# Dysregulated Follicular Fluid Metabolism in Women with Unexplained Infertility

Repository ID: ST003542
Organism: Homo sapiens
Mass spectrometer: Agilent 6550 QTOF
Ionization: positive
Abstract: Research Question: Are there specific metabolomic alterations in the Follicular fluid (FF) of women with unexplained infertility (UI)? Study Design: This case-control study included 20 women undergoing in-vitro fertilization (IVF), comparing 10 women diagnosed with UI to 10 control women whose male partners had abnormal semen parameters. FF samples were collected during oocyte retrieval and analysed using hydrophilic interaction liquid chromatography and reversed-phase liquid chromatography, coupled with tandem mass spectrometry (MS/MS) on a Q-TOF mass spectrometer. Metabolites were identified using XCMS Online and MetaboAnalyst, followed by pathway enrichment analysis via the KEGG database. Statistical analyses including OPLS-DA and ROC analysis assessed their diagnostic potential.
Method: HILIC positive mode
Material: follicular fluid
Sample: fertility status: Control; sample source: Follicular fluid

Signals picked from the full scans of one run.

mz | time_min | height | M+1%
339.1604 | 12.92 | 4.7e3 | -
146.0887 | 12.92 | 3.6e3 | -
349.0004 | 12.92 | 2.3e3 | -
206.0990 | 12.92 | 1.9e3 | -
202.1781 | 12.92 | 1.8e3 | -
301.1372 | 12.92 | 1.7e3 | -
261.1418 | 12.98 | 9.0e3 | -
132.1008 | 12.98 | 3.3e3 | -
436.0864 | 12.98 | 2.0e3 | -
561.3022 | 12.98 | 1.7e3 | -
238.0633 | 13.03 | 1.7e3 | -
244.1191 | 13.09 | 2.5e3 | -
388.2459 | 13.09 | 2.4e3 | -
282.1522 | 13.09 | 2.2e3 | -
319.1644 | 13.09 | 2.0e3 | -
179.0702 | 13.15 | 2.5e3 | -
123.0094 | 13.15 | 2.0e3 | -
331.0913 | 13.15 | 2.0e3 | -
290.1192 | 13.21 | 3.8e3 | -
210.0920 | 13.21 | 2.4e3 | -
353.2222 | 13.21 | 2.2e3 | -
278.1066 | 13.27 | 2.2e3 | -
248.1102 | 13.33 | 4.0e3 | -
291.0958 | 13.33 | 3.4e3 | -
219.1017 | 13.33 | 3.1e3 | -
413.1393 | 13.33 | 2.1e3 | -
502.2255 | 13.33 | 1.8e3 | -
345.1603 | 13.33 | 1.7e3 | -
119.0146 | 13.39 | 9.0e3 | -
324.1587 | 13.39 | 5.1e3 | -
253.1454 | 13.39 | 4.2e3 | -
253.1605 | 13.39 | 3.9e3 | -
384.2285 | 13.39 | 2.1e3 | -
255.1020 | 13.39 | 2.0e3 | -
299.1844 | 13.39 | 1.9e3 | -
552.2834 | 13.39 | 1.9e3 | -
564.3518 | 13.39 | 1.7e3 | -
120.0808 | 13.45 | 2.0e3 | -
257.0936 | 13.45 | 1.8e3 | -
317.1132 | 13.45 | 1.8e3 | -
